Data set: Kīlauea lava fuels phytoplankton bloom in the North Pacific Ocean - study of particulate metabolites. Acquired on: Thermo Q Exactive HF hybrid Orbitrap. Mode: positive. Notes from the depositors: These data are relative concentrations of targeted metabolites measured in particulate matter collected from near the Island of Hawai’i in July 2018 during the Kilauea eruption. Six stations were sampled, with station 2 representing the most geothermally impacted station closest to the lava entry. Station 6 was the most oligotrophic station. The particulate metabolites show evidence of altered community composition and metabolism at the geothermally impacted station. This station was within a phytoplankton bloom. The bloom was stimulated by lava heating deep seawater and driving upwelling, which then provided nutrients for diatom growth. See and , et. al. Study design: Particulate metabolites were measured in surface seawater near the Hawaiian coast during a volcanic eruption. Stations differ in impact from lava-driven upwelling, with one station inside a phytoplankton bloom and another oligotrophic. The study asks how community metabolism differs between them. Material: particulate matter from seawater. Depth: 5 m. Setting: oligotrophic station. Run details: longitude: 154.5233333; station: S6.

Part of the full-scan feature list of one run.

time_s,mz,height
564,103.9559,2.1e5
564,220.0788,3.3e4
564,111.5217,3.8e4
564,101.0602,3.3e4
565,95.0496,2.3e5
565,102.0274,9.1e4
565,110.5220,6.1e5
565,274.0896,5.7e4
566,199.9880,6.2e5
566,95.0490,1.9e5
566,123.5453,1.3e5
566,119.0899,2.0e5
567,111.5219,3.5e4
567,327.0079,3.5e4
567,288.2533,1.6e5
567,154.0049,6.2e4
567,222.6133,6.2e4
567,101.9799,3.3e4
567,111.0206,4.4e5
568,98.5125,4.0e5
568,196.5497,5.0e4
568,141.9835,4.9e4
568,97.5148,3.6e4
569,124.0413,1.5e5
569,244.2636,3.8e4
570,288.2897,1.6e5
570,111.0920,5.2e4
570,199.9880,6.1e5
570,209.0767,8.5e4
570,102.0917,8.3e4
571,111.5216,4.8e4
571,144.9937,4.3e4
571,183.9881,3.4e4
571,122.5563,4.6e4
571,139.0285,3.5e4
572,199.9880,6.0e5
572,102.0409,8.3e4
572,111.0206,4.2e5
573,111.5222,4.7e4
573,181.0414,3.6e4
